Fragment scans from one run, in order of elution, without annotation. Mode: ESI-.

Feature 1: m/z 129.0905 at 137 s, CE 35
57.0332 : 2;
58.8988 : 1;
58.9925 : 26;
59.9956 : 1;
68.9942 : 21;
71.0124 : 1;
83.0487 : 2;
85.0281 : 4;
85.0644 : 7;
111.0436 : 8;
129.0906 : 100

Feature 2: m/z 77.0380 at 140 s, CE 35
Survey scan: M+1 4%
52.0387 : 88;
53.7951 : 86;
55.1418 : 81;
58.5008 : 78;
68.2552 : 98;
69.4482 : 100;
73.2004 : 90;
74.0579 : 92

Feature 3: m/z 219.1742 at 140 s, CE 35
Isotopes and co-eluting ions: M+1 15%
59.0123 : 1;
71.0124 : 1;
87.0071 : 2;
219.1745 : 100

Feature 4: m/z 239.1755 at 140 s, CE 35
58.0285 : 18;
59.0123 : 9;
70.0283 : 5;
78.9575 : 23;
91.0205 : 11;
121.0280 : 10;
126.0909 : 53;
150.0303 : 7;
151.0384 : 8;
160.0392 : 8;
165.0542 : 11;
180.0419 : 10;
195.1377 : 27;
209.0445 : 10;
221.1652 : 12;
223.0065 : 6;
223.0276 : 100;
224.0277 : 16

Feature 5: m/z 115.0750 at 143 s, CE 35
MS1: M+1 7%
59.0123 : 1;
60.9317 : 1;
68.9943 : 2;
71.0124 : 15;
71.0488 : 2;
113.1060 : 1;
115.0750 : 100

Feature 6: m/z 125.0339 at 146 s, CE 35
69.0330 : 10;
81.0331 : 55;
125.0343 : 100

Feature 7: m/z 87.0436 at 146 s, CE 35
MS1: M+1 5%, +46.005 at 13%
51.0336 : 1;
57.0031 : 1;
61.9911 : 1;
87.0437 : 100

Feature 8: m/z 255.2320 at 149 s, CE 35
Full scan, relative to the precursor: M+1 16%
255.1200 : 1;
255.1611 : 1;
255.1876 : 1;
255.2321 : 100;
255.2891 : 1

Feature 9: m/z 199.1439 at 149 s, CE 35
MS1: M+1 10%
128.9954 : 8;
155.1064 : 2;
181.1333 : 100;
182.1367 : 4;
199.1451 : 3

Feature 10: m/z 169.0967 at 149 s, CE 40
65.9968 : 6;
71.0123 : 18;
81.0331 : 71;
82.0280 : 4;
96.0438 : 5;
96.9587 : 7;
97.0641 : 5;
106.8711 : 4;
108.0800 : 9;
125.0229 : 15;
125.0336 : 6;
125.0593 : 7;
125.0959 : 23;
126.0910 : 16;
142.1219 : 7;
169.0971 : 100

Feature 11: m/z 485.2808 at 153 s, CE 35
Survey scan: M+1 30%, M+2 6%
53.9185 : 1;
53.9214 : 5;
469.2492 : 1;
485.2811 : 100

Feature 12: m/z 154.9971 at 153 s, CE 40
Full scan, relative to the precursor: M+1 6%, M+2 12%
67.0174 : 100;
68.0207 : 3;
111.0073 : 50;
111.0435 : 4;
154.9972 : 4

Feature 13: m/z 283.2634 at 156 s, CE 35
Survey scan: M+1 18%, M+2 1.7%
135.0437 : 1;
283.2635 : 100

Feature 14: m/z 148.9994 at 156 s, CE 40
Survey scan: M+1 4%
78.9576 : 85;
96.9682 : 3;
148.9995 : 100

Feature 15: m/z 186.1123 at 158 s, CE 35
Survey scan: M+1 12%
59.0123 : 2;
87.0073 : 3;
97.0645 : 7;
105.9342 : 3;
114.9563 : 2;
115.9599 : 4;
123.0800 : 4;
125.0597 : 5;
125.0957 : 100;
142.0942 : 4;
142.1223 : 6;
143.0701 : 4;
143.1061 : 7;
143.1160 : 2;
168.1015 : 3;
168.1209 : 6;
186.1123 : 84

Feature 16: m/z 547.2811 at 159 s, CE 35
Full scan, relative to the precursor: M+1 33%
53.9215 : 4;
485.2812 : 100

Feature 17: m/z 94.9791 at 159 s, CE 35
67.0288 : 3;
76.9686 : 100;
94.9791 : 77

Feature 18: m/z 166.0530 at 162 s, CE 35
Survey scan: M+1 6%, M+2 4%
68.9461 : 6;
68.9941 : 9;
69.0334 : 6;
81.0329 : 17;
81.9517 : 100;
81.9596 : 13;
82.9590 : 8;
96.0438 : 12;
96.9587 : 35;
122.0235 : 11;
124.0384 : 17;
124.0749 : 19;
125.0590 : 11;
140.1557 : 7;
153.0052 : 41

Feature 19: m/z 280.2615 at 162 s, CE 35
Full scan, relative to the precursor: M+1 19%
58.0284 : 96;
70.0283 : 2;
263.2371 : 4;
280.2638 : 100

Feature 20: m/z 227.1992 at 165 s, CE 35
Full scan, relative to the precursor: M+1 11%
96.9585 : 1;
125.8988 : 1;
165.1267 : 1;
181.1323 : 1;
183.1010 : 1;
183.1375 : 8;
193.1622 : 1;
209.1646 : 2;
227.2007 : 100

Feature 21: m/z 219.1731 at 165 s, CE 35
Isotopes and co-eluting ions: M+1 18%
87.0074 : 1;
88.0388 : 2;
89.0422 : 1;
130.9296 : 1;
146.0816 : 1;
147.0841 : 1;
219.1745 : 100

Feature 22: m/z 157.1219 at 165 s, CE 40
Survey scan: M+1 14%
59.0123 : 2;
74.0234 : 3;
90.9697 : 9;
93.0330 : 3;
94.0505 : 2;
94.1117 : 2;
95.0480 : 4;
111.0798 : 3;
113.0592 : 22;
113.0957 : 3;
116.0699 : 5;
157.1220 : 100

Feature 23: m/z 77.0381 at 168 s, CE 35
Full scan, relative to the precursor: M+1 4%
50.0450 : 34;
54.2617 : 36;
55.9973 : 37;
59.9838 : 100;
63.7873 : 36;
63.8365 : 38

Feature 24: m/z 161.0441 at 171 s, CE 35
56.9944 : 8;
66.0020 : 9;
75.0071 : 10;
79.9558 : 9;
88.0386 : 8;
91.0487 : 10;
96.9646 : 23;
119.0237 : 100;
120.0439 : 28;
126.1245 : 9

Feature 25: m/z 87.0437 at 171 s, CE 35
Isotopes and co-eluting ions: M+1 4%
87.0072 : 1;
87.0234 : 2;
87.0437 : 100;
87.0665 : 1

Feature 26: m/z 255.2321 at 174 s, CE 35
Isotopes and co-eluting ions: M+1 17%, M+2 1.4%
166.0529 : 1;
255.2321 : 100

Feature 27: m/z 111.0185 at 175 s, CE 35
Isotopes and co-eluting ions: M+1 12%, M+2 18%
62.0922 : 3;
67.0174 : 17;
80.9941 : 5;
83.0480 : 4;
111.0186 : 100

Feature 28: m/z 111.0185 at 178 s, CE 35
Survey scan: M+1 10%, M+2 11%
51.7907 : 3;
54.1546 : 3;
55.9087 : 3;
68.9943 : 100;
69.0330 : 20

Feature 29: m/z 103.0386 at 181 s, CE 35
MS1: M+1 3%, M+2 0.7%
57.0332 : 52;
59.0124 : 8;
60.0076 : 5;
85.0280 : 3;
101.0231 : 3;
103.0386 : 100

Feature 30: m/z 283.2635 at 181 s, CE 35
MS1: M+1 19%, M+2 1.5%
283.1353 : 1;
283.2129 : 1;
283.2635 : 100

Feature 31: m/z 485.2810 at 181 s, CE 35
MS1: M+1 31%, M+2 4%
53.9186 : 1;
53.9214 : 5;
88.0391 : 1;
485.2811 : 100

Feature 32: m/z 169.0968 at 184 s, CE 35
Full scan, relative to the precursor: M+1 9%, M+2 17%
68.0128 : 4;
71.0124 : 11;
78.9740 : 3;
79.1087 : 3;
81.9512 : 4;
88.1095 : 3;
96.9586 : 13;
108.0807 : 3;
125.0592 : 4;
125.0959 : 9;
140.8302 : 4;
142.1217 : 4;
150.9877 : 7;
163.8558 : 4;
169.0970 : 100

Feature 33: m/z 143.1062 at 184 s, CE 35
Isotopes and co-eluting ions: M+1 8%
57.0331 : 6;
71.0123 : 4;
73.9150 : 3;
78.9987 : 9;
99.0436 : 25;
99.9243 : 6;
100.0747 : 3;
106.9440 : 3;
122.1459 : 2;
125.0590 : 4;
143.1063 : 100

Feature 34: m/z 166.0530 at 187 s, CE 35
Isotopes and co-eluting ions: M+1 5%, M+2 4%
69.9975 : 7;
81.9517 : 100;
81.9597 : 19;
82.9593 : 7;
94.0666 : 6;
96.0434 : 20;
96.9583 : 14;
124.0380 : 9;
124.0750 : 20;
124.0834 : 5;
125.0584 : 12;
125.0964 : 9;
150.9871 : 15;
153.0051 : 17

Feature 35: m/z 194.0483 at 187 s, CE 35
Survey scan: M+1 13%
70.9176 : 6;
78.9576 : 16;
102.9870 : 5;
105.9342 : 8;
114.9348 : 100;
124.1411 : 6;
130.9911 : 11;
136.0059 : 8;
136.0152 : 7;
152.0321 : 7;
165.0323 : 7

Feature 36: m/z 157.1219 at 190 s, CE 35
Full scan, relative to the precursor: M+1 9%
54.9396 : 1;
59.0123 : 3;
69.0331 : 2;
72.9918 : 2;
90.9697 : 9;
95.0487 : 3;
112.0386 : 4;
113.0595 : 16;
113.0956 : 3;
157.1220 : 100

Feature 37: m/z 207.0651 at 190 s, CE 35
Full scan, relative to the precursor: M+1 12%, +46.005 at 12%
108.0203 : 4;
116.9327 : 4;
117.0693 : 18;
121.9535 : 3;
125.8984 : 15;
127.8958 : 6;
144.1532 : 2;
163.0381 : 3;
163.0752 : 100;
167.0558 : 11;
207.0656 : 6

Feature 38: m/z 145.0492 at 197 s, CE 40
57.0331 : 31;
59.0123 : 100;
85.0280 : 33;
87.0074 : 40;
101.0594 : 49;
135.1717 : 29

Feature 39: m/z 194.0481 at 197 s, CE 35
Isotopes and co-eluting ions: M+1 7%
56.9458 : 10;
69.0485 : 11;
93.9810 : 12;
114.9350 : 76;
116.9332 : 100;
126.9035 : 14;
138.0020 : 20;
153.0290 : 49;
153.0550 : 18

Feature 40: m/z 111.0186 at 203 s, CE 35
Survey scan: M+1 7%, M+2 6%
67.0174 : 2;
68.0126 : 1;
111.0185 : 100

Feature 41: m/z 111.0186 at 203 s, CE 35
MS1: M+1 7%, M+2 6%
68.9943 : 100;
69.0331 : 16;
85.0278 : 5

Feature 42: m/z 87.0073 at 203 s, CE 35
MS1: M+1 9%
55.9639 : 3;
59.0123 : 9;
87.0073 : 100

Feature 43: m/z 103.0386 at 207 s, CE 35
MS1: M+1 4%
57.0332 : 41;
59.0124 : 62;
59.0488 : 1;
60.0077 : 8;
73.0620 : 1;
85.0281 : 3;
101.0229 : 3;
103.0386 : 100

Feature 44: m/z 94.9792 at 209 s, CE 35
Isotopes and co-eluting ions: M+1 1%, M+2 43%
76.9686 : 100;
94.9791 : 82

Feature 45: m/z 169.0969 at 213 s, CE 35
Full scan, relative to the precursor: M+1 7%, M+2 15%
71.0123 : 12;
74.0880 : 3;
79.9559 : 5;
82.0284 : 17;
125.0596 : 5;
125.0957 : 9;
125.1061 : 4;
126.0182 : 5;
150.9875 : 6;
152.0090 : 8;
169.0969 : 100

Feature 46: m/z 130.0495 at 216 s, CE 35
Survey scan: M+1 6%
58.0283 : 4;
85.0644 : 4;
86.0233 : 2;
87.0438 : 3;
88.0389 : 100;
130.0495 : 11

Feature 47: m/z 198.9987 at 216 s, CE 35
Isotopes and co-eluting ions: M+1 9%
58.9924 : 22;
68.9943 : 28;
110.9896 : 8;
114.0546 : 8;
115.0582 : 4;
116.9331 : 2;
128.9954 : 100;
146.9860 : 13;
155.1066 : 4;
181.1334 : 14

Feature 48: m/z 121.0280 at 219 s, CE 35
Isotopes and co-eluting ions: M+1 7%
71.9021 : 1;
93.0331 : 6;
108.0202 : 2;
121.0280 : 100

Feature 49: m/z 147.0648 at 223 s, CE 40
57.9511 : 14;
59.0125 : 100;
85.0280 : 40;
87.0071 : 34;
101.0592 : 64;
120.0650 : 21;
147.0651 : 71

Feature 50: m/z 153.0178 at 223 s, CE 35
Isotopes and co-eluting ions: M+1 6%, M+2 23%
60.9467 : 9;
67.0286 : 59;
97.9995 : 9;
110.9897 : 14;
111.0187 : 100;
111.0439 : 12;
111.0802 : 12

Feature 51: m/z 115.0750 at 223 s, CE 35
59.0123 : 7;
68.9942 : 11;
71.0124 : 100;
71.0488 : 23;
74.0232 : 4;
98.0232 : 5;
99.9242 : 4;
115.0749 : 36

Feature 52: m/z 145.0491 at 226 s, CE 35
59.0126 : 87;
72.9918 : 29;
85.0283 : 100;
87.0079 : 56;
101.0596 : 68;
102.0546 : 31;
103.0024 : 38;
106.8970 : 33

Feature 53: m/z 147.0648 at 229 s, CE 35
58.0283 : 23;
58.9553 : 18;
59.0124 : 22;
63.9609 : 80;
67.8835 : 17;
69.9936 : 18;
71.0122 : 22;
72.9916 : 19;
75.0074 : 100;
78.9575 : 47;
131.0222 : 25;
134.0362 : 17

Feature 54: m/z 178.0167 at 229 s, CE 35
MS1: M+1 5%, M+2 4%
70.0284 : 12;
79.9558 : 10;
80.9637 : 26;
94.9794 : 1;
106.9793 : 12;
114.0545 : 1;
121.9903 : 2;
133.9904 : 1;
148.9998 : 1;
150.0217 : 13;
178.0166 : 100

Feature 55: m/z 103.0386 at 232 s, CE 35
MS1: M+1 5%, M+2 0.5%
57.0332 : 2;
59.0124 : 100;
103.0386 : 26

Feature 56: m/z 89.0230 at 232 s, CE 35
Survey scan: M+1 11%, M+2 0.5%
71.0124 : 3;
87.0074 : 2;
89.0229 : 100

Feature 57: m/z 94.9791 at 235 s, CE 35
62.9627 : 3;
76.9685 : 100;
94.9791 : 79

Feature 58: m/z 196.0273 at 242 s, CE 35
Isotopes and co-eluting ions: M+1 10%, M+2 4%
62.9627 : 1;
79.9557 : 7;
80.9636 : 4;
80.9732 : 6;
106.9795 : 11;
109.0392 : 3;
114.9346 : 4;
116.9329 : 3;
124.0059 : 37;
137.0221 : 2;
152.0010 : 29;
194.1315 : 1;
196.0273 : 100

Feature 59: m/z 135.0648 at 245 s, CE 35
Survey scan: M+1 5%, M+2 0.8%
55.0175 : 5;
69.0331 : 10;
71.0124 : 7;
85.0280 : 16;
87.0437 : 100;
87.0649 : 2;
88.0471 : 3;
109.9406 : 4;
135.0647 : 14

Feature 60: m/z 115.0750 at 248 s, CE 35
59.0124 : 7;
68.9943 : 14;
71.0124 : 100;
71.0488 : 19;
72.0439 : 4;
74.0233 : 34;
76.9142 : 3;
96.9734 : 3;
97.0279 : 4;
115.0749 : 51

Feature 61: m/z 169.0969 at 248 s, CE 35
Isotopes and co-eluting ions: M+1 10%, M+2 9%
52.9609 : 2;
71.0123 : 7;
125.0338 : 3;
125.0957 : 13;
142.1223 : 3;
169.0968 : 100

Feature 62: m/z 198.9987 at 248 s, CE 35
58.9924 : 21;
68.9943 : 23;
124.0059 : 4;
128.9954 : 100;
130.9911 : 2;
137.0957 : 3;
146.9860 : 14;
153.0047 : 4;
155.1066 : 4;
181.1337 : 7

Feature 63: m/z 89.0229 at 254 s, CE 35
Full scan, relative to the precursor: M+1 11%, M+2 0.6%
58.0046 : 17;
59.0124 : 100;
71.0124 : 6;
72.9915 : 22;
73.0191 : 42;
74.0224 : 20;
74.9893 : 59;
75.9607 : 6;
89.0232 : 17

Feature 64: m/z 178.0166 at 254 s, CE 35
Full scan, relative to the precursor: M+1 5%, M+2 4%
68.0126 : 1;
70.0284 : 11;
79.9558 : 11;
80.9637 : 27;
94.9793 : 3;
106.9793 : 12;
114.0546 : 2;
121.9902 : 3;
133.9903 : 2;
134.0347 : 1;
148.9997 : 1;
150.0216 : 12;
178.0166 : 100

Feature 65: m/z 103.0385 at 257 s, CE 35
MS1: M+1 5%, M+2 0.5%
57.0331 : 4;
59.0124 : 100;
73.0280 : 66;
103.0386 : 34

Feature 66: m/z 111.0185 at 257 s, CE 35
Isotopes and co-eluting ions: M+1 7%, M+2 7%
68.9943 : 100;
69.0330 : 7;
85.0284 : 6

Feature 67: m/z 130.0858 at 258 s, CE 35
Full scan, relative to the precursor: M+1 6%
58.0283 : 1;
87.0436 : 1;
88.0389 : 1;
130.0858 : 100

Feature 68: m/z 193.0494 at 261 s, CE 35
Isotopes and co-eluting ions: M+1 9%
59.0124 : 100;
94.9795 : 20;
110.0705 : 18;
114.9348 : 77;
124.0058 : 75;
152.0008 : 51;
177.0202 : 59

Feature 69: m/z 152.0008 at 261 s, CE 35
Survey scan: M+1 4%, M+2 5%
79.9558 : 15;
80.9636 : 6;
88.0390 : 2;
106.9793 : 17;
149.9857 : 1;
152.0009 : 100

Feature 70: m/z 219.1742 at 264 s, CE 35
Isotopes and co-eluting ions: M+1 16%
60.9916 : 1;
94.9791 : 1;
101.0704 : 1;
157.0757 : 1;
201.0774 : 1;
219.1745 : 100

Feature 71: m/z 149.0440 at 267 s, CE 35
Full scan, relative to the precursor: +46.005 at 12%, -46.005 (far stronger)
61.9870 : 10;
72.9916 : 19;
75.0073 : 100;
78.9573 : 6;
121.0285 : 9;
126.9727 : 6;
149.0441 : 69

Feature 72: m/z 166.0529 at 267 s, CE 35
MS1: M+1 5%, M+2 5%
68.9943 : 6;
79.9558 : 38;
80.9637 : 3;
123.0434 : 1;
166.0529 : 100

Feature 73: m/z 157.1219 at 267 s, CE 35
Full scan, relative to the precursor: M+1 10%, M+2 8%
54.9624 : 2;
59.0124 : 59;
87.0066 : 2;
90.9698 : 4;
94.9794 : 6;
95.0122 : 6;
113.0245 : 3;
113.0593 : 25;
114.0911 : 2;
141.9976 : 2;
154.1418 : 2;
157.1221 : 100

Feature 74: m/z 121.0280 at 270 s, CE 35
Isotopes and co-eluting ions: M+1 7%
61.0873 : 1;
93.0332 : 8;
108.0205 : 2;
121.0280 : 100

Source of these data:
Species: Mus musculus
Instrument: Thermo Q Exactive Orbitrap
Study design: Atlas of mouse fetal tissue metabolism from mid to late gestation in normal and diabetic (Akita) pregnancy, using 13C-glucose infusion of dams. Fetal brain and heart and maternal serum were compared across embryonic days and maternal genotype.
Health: diabetic pregnancy (hyperglycemic)
Treatment: 13C-glucose infusion of dam for 3 hours
Time: embryonic day 12
Material: fetal heart
Genotype: Akita diabetic dam
Title: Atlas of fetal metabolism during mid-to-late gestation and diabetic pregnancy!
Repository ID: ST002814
